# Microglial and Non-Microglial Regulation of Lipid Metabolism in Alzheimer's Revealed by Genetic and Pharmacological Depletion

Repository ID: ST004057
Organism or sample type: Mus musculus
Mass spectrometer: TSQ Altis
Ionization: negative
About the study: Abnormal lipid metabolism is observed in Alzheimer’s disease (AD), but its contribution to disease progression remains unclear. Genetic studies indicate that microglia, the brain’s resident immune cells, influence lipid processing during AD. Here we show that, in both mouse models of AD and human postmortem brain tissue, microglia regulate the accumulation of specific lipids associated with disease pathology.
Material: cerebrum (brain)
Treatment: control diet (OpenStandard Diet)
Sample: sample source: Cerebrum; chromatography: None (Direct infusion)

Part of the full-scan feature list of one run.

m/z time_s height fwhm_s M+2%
639.2 47 4.9e4 11 -
991.0 47 4.3e4 31 -
944.2 47 4.2e4 10 -
922.9 47 4.0e4 4 -
921.1 47 3.5e4 6 -
600.4 47 1.2e5 14 -
961.0 47 7.6e4 6 -
770.2 47 7.4e4 5 -
711.1 47 6.9e4 14 -
757.5 47 6.6e4 15 -
681.9 47 5.2e4 6 -
632.6 47 5.0e4 9 -
782.1 47 4.8e4 22 -
804.1 47 4.7e4 10 -
937.4 47 4.7e4 8 -
983.0 47 4.6e4 14 -
945.1 47 4.5e4 6 -
968.4 47 4.2e4 10 -
947.1 47 4.2e4 10 -
932.2 47 4.0e4 6 -
935.8 47 3.8e4 9 -
760.6 48 9.0e4 10 -
737.6 48 6.9e4 10 -
702.8 48 6.0e4 6 -
759.7 48 5.8e4 9 -
984.4 48 5.8e4 5 -
865.8 48 5.5e4 8 -
626.3 48 5.2e4 6 -
877.3 48 4.3e4 14 -
917.9 48 4.2e4 11 -
986.1 48 4.1e4 3 -
810.1 49 6.8e4 10 -
800.6 49 6.2e4 24 -
907.0 49 5.6e4 9 -
697.7 49 4.3e4 14 -
831.1 49 3.7e4 6 -
983.4 49 3.0e4 7 -
739.9 50 7.2e4 6 -
979.2 50 6.9e4 7 -
925.7 50 6.2e4 5 -
998.8 50 5.8e4 5 -
969.2 50 5.7e4 2 -
735.6 50 5.5e4 6 -
657.8 50 5.5e4 15 -
806.1 50 5.1e4 6 -
995.1 50 5.0e4 3 -
656.2 50 5.0e4 10 -
929.6 50 4.4e4 14 -
989.0 50 3.1e4 11 -
784.1 51 6.0e4 6 -
922.2 51 5.4e4 10 -
608.6 51 5.2e4 13 -
646.8 51 5.1e4 4 -
976.5 51 5.1e4 7 -
645.8 51 5.0e4 10 -
875.5 51 4.8e4 7 -
651.5 51 4.8e4 8 -
953.7 51 4.6e4 6 -
817.8 51 4.4e4 6 -
872.4 51 4.4e4 13 -
979.9 51 4.2e4 10 -
990.4 51 4.0e4 8 -
706.1 51 3.9e4 6 -
820.6 51 9.5e4 24 -
609.8 51 6.4e4 4 -
963.7 51 4.9e4 10 -
757.9 51 4.9e4 8 -
719.6 51 4.9e4 10 -
938.6 51 4.6e4 19 -
821.2 52 6.4e4 5 -
655.5 52 6.2e4 6 -
631.6 52 5.6e4 9 -
625.3 52 5.5e4 7 -
723.9 52 5.3e4 8 -
733.8 52 5.0e4 13 -
982.6 52 4.2e4 21 -
914.0 52 3.1e4 10 -
669.2 53 5.3e4 9 -
898.5 53 3.6e4 6 -
645.0 54 7.3e4 30 -
642.9 54 6.2e4 9 -
956.1 54 5.6e4 7 -
772.2 55 1.3e5 2 -
715.9 55 6.8e4 12 -
801.3 55 5.5e4 3 -
952.3 55 4.3e4 6 -
972.2 55 4.0e4 5 -
908.4 55 3.9e4 11 -
975.7 55 3.8e4 11 -
911.0 55 3.0e4 8 -
957.5 55 3.3e4 4 -
897.2 57 4.0e4 6 -
